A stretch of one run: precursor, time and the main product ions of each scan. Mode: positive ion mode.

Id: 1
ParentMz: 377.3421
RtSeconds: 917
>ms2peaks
307.210 -> I=231
297.223 -> I=110
294.150 -> I=142
293.167 -> I=999
283.168 -> I=145
279.162 -> I=74
253.193 -> I=430
252.119 -> I=167
251.161 -> I=519
249.143 -> I=174
227.165 -> I=81
223.127 -> I=106
211.110 -> I=101
209.103 -> I=108
199.114 -> I=74
197.130 -> I=157
195.102 -> I=71
185.099 -> I=137
183.108 -> I=139
171.060 -> I=109
159.054 -> I=75
157.071 -> I=207

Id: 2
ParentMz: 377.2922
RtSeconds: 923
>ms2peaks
307.222 -> I=263
297.260 -> I=65
294.155 -> I=234
293.174 -> I=999
283.201 -> I=108
269.167 -> I=73
265.094 -> I=60
253.150 -> I=289
252.151 -> I=155
251.145 -> I=604
249.120 -> I=208
237.159 -> I=80
225.074 -> I=88
223.129 -> I=115
213.118 -> I=98
211.132 -> I=83
199.144 -> I=75
197.073 -> I=84
185.105 -> I=74
183.119 -> I=112
157.077 -> I=77
155.092 -> I=77

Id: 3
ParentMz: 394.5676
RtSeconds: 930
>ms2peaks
324.229 -> I=83
323.193 -> I=454
322.253 -> I=333
282.183 -> I=111
135.086 -> I=68
134.112 -> I=999

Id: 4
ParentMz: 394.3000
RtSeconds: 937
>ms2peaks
375.261 -> I=60
336.222 -> I=61
335.221 -> I=179
323.237 -> I=75
309.166 -> I=67
291.123 -> I=42
283.255 -> I=51
270.155 -> I=68
269.142 -> I=438
268.147 -> I=999
267.166 -> I=251
251.144 -> I=72
211.108 -> I=76
199.084 -> I=94
134.086 -> I=141

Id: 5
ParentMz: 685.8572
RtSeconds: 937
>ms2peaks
683.463 -> I=214
683.264 -> I=329
682.930 -> I=476
682.497 -> I=425
681.397 -> I=224
668.459 -> I=333
667.274 -> I=537
666.209 -> I=398
640.303 -> I=369
637.618 -> I=192
617.085 -> I=223
614.584 -> I=466
602.272 -> I=425
567.366 -> I=192
517.338 -> I=213
517.147 -> I=249
515.349 -> I=999
514.365 -> I=258
493.304 -> I=245
480.241 -> I=228
405.161 -> I=455
200.084 -> I=280

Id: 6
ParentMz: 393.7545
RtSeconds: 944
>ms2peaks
375.276 -> I=68
335.214 -> I=168
323.226 -> I=178
322.202 -> I=175
309.169 -> I=64
283.167 -> I=83
270.135 -> I=87
269.152 -> I=381
268.148 -> I=999
267.156 -> I=250
251.171 -> I=117
249.143 -> I=41
211.109 -> I=82
199.077 -> I=98
134.101 -> I=410

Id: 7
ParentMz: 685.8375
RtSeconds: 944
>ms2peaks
683.460 -> I=158
668.085 -> I=735
656.454 -> I=88
655.521 -> I=287
651.616 -> I=304
640.322 -> I=426
617.491 -> I=250
615.651 -> I=202
597.273 -> I=616
573.460 -> I=259
557.272 -> I=999
513.260 -> I=646
495.240 -> I=122
469.178 -> I=559
436.146 -> I=131
429.119 -> I=754
400.241 -> I=609
385.210 -> I=511
383.210 -> I=756
371.022 -> I=320
359.925 -> I=467
263.178 -> I=540

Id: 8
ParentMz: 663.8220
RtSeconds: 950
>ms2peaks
608.312 -> I=263
607.306 -> I=999
552.285 -> I=271
551.282 -> I=751
496.246 -> I=144
495.262 -> I=230

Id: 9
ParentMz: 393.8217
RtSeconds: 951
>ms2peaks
375.248 -> I=100
337.243 -> I=102
335.228 -> I=149
323.207 -> I=199
322.212 -> I=177
309.230 -> I=75
291.100 -> I=57
269.103 -> I=375
268.141 -> I=999
267.125 -> I=241
266.219 -> I=55
265.081 -> I=50
251.136 -> I=81
227.098 -> I=59
225.100 -> I=92
213.117 -> I=61
211.049 -> I=71
199.092 -> I=69
171.105 -> I=47
145.101 -> I=48
135.051 -> I=64
134.098 -> I=549

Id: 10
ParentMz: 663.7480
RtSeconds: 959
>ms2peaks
608.247 -> I=199
607.312 -> I=999
553.245 -> I=42
552.294 -> I=332
551.287 -> I=675
549.288 -> I=165
496.226 -> I=139
495.257 -> I=227
336.166 -> I=70

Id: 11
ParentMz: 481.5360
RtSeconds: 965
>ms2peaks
356.178 -> I=217
355.186 -> I=999
325.196 -> I=117

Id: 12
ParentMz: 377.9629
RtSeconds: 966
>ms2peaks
309.202 -> I=588
307.198 -> I=163
297.255 -> I=226
295.177 -> I=429
294.153 -> I=201
293.153 -> I=999
283.226 -> I=242
269.197 -> I=187
255.136 -> I=166
253.159 -> I=756
251.106 -> I=325
239.147 -> I=190
213.121 -> I=184
211.070 -> I=226
199.122 -> I=271
197.090 -> I=491
185.077 -> I=230
183.080 -> I=186
171.093 -> I=626
159.039 -> I=591
157.163 -> I=353
145.087 -> I=217

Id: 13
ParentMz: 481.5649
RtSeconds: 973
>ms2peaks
465.284 -> I=186
464.320 -> I=84
463.266 -> I=79
462.221 -> I=76
453.105 -> I=41
435.237 -> I=40
357.138 -> I=83
356.137 -> I=172
355.176 -> I=999
325.138 -> I=151
283.113 -> I=257
277.179 -> I=55
239.088 -> I=90
217.072 -> I=63

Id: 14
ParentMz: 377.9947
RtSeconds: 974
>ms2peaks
335.200 -> I=122
307.188 -> I=289
297.227 -> I=146
295.217 -> I=190
294.198 -> I=216
293.160 -> I=999
283.142 -> I=193
279.228 -> I=159
269.192 -> I=177
265.166 -> I=166
253.144 -> I=514
252.136 -> I=295
251.087 -> I=591
225.128 -> I=150
199.122 -> I=145
197.073 -> I=196
195.072 -> I=203
185.047 -> I=136
183.098 -> I=172
171.064 -> I=386
159.107 -> I=381
157.030 -> I=227

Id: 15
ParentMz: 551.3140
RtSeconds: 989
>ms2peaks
549.402 -> I=508
542.222 -> I=295
534.348 -> I=525
533.331 -> I=526
532.253 -> I=225
531.675 -> I=271
531.338 -> I=295
510.416 -> I=233
509.390 -> I=999
507.440 -> I=418
465.199 -> I=393
464.432 -> I=284
463.339 -> I=533
425.158 -> I=512
393.188 -> I=553
343.219 -> I=628
323.285 -> I=548
298.264 -> I=407
295.173 -> I=553
287.028 -> I=307
253.195 -> I=302
237.057 -> I=232

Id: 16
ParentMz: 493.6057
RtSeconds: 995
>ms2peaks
382.219 -> I=165
381.241 -> I=999
269.123 -> I=134

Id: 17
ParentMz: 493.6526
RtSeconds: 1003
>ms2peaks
477.329 -> I=50
475.360 -> I=65
474.439 -> I=56
447.416 -> I=81
443.466 -> I=58
435.194 -> I=41
421.319 -> I=41
382.223 -> I=259
381.232 -> I=999
269.069 -> I=155
199.062 -> I=44

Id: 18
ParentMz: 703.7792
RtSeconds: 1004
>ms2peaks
687.398 -> I=110
685.483 -> I=165
672.616 -> I=106
667.554 -> I=130
643.084 -> I=110
642.022 -> I=126
635.479 -> I=491
607.366 -> I=135
579.272 -> I=115
570.319 -> I=569
569.366 -> I=999
531.397 -> I=133
530.176 -> I=123
518.959 -> I=102
503.297 -> I=133
477.178 -> I=107
421.172 -> I=127
419.083 -> I=642
390.303 -> I=124
375.116 -> I=114
263.183 -> I=165
232.034 -> I=123

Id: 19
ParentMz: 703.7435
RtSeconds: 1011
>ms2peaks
694.459 -> I=165
687.130 -> I=194
684.429 -> I=174
683.124 -> I=162
664.834 -> I=139
650.357 -> I=309
648.432 -> I=147
611.367 -> I=212
604.428 -> I=136
581.407 -> I=147
579.340 -> I=346
569.250 -> I=340
435.084 -> I=135
420.173 -> I=141
419.167 -> I=155
357.210 -> I=182
351.084 -> I=127
340.250 -> I=288
339.245 -> I=999
337.110 -> I=155
314.358 -> I=137
313.289 -> I=406

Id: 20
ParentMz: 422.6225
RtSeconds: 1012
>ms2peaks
351.345 -> I=45
350.247 -> I=97
338.208 -> I=45
337.272 -> I=321
336.235 -> I=999
323.283 -> I=45
322.292 -> I=111
296.201 -> I=66
195.048 -> I=87
148.101 -> I=147
134.073 -> I=241

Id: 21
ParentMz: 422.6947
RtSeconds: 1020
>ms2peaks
351.218 -> I=64
350.267 -> I=127
338.203 -> I=59
337.232 -> I=288
336.231 -> I=999
322.208 -> I=64
148.085 -> I=99
134.117 -> I=117

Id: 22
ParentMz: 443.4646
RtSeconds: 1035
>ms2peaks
427.323 -> I=347
424.372 -> I=220
424.167 -> I=269
410.147 -> I=118
400.261 -> I=113
397.174 -> I=97
383.178 -> I=117
380.366 -> I=104
377.028 -> I=140
371.126 -> I=97
338.991 -> I=179
333.029 -> I=123
316.112 -> I=107
305.088 -> I=182
271.110 -> I=173
269.152 -> I=96
261.087 -> I=999
246.022 -> I=118
235.053 -> I=130
171.053 -> I=105
159.209 -> I=110
153.144 -> I=100

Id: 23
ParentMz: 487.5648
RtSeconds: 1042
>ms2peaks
471.257 -> I=237
471.029 -> I=91
470.316 -> I=140
470.114 -> I=134
468.512 -> I=112
455.363 -> I=98
452.288 -> I=136
443.217 -> I=106
441.208 -> I=199
436.705 -> I=95
429.273 -> I=102
428.419 -> I=92
388.218 -> I=151
339.188 -> I=92
324.867 -> I=102
315.163 -> I=125
306.054 -> I=136
305.085 -> I=999
290.103 -> I=108
262.099 -> I=97
244.110 -> I=103
163.008 -> I=104

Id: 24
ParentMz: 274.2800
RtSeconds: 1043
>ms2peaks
259.834 -> I=73
257.210 -> I=59
256.218 -> I=999
255.226 -> I=195
254.254 -> I=612
230.238 -> I=116
212.155 -> I=66
106.113 -> I=260
102.096 -> I=228

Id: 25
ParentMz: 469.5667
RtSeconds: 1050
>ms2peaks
451.225 -> I=420
441.778 -> I=219
434.733 -> I=227
434.250 -> I=295
427.231 -> I=240
426.232 -> I=219
421.244 -> I=202
399.228 -> I=270
398.181 -> I=204
385.239 -> I=219
355.032 -> I=211
342.112 -> I=213
341.153 -> I=210
340.151 -> I=269
339.182 -> I=999
337.152 -> I=489
329.209 -> I=232
328.713 -> I=206
328.155 -> I=450
327.173 -> I=257
300.256 -> I=492
283.136 -> I=359

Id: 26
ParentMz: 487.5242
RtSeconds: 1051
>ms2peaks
471.197 -> I=615
470.211 -> I=281
469.313 -> I=165
460.388 -> I=170
458.492 -> I=151
456.309 -> I=193
455.296 -> I=134
442.886 -> I=211
441.240 -> I=225
427.305 -> I=150
359.133 -> I=260
357.310 -> I=161
331.715 -> I=142
331.258 -> I=210
330.208 -> I=149
316.130 -> I=203
315.126 -> I=380
305.132 -> I=999
257.186 -> I=162
235.173 -> I=139
215.111 -> I=151
146.980 -> I=143

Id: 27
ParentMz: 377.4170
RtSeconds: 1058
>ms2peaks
335.247 -> I=112
307.201 -> I=255
297.291 -> I=152
294.167 -> I=249
293.178 -> I=999
283.256 -> I=158
279.188 -> I=105
269.207 -> I=130
254.147 -> I=70
253.153 -> I=269
252.168 -> I=121
251.117 -> I=495
237.111 -> I=73
227.140 -> I=107
225.129 -> I=93
223.128 -> I=94
213.111 -> I=93
211.182 -> I=75
209.122 -> I=108
197.085 -> I=160
195.059 -> I=105
183.063 -> I=139

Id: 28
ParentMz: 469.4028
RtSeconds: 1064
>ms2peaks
434.732 -> I=203
434.288 -> I=292
427.247 -> I=213
413.252 -> I=280
412.306 -> I=145
406.276 -> I=228
405.804 -> I=156
399.267 -> I=218
392.265 -> I=148
386.203 -> I=170
385.194 -> I=220
379.192 -> I=254
355.047 -> I=168
341.114 -> I=209
339.148 -> I=999
337.174 -> I=325
328.163 -> I=330
327.172 -> I=257
300.718 -> I=227
300.245 -> I=480
299.100 -> I=167
198.848 -> I=224

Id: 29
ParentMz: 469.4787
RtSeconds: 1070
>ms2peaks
440.263 -> I=145
434.770 -> I=150
434.228 -> I=183
433.298 -> I=187
427.274 -> I=142
420.192 -> I=151
413.210 -> I=205
412.743 -> I=140
399.274 -> I=176
392.223 -> I=182
385.180 -> I=180
341.202 -> I=338
340.169 -> I=271
339.168 -> I=999
338.176 -> I=171
337.132 -> I=449
335.100 -> I=142
329.227 -> I=235
328.704 -> I=139
328.170 -> I=307
327.144 -> I=210
300.258 -> I=247

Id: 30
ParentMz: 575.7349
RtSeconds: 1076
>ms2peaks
559.349 -> I=204
558.194 -> I=123
557.011 -> I=115
556.466 -> I=165
554.964 -> I=227
554.042 -> I=178
553.357 -> I=147
543.997 -> I=104
534.830 -> I=152
531.266 -> I=168
530.641 -> I=105
529.387 -> I=124
501.246 -> I=107
496.551 -> I=136
463.175 -> I=120
394.116 -> I=106
336.126 -> I=101
319.205 -> I=180
291.108 -> I=767
263.268 -> I=138
236.134 -> I=129
235.100 -> I=999

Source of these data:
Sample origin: Fungi
Mass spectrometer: amaZon X
Preparation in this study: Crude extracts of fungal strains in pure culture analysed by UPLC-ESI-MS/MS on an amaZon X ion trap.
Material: crude extract of pure fungal culture
Method: UPLC-ESI-MS/MS, amaZon X
Setting: root endosphere isolate
Title: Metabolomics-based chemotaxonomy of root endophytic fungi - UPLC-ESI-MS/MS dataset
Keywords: Endophytes, Fungi
Accession: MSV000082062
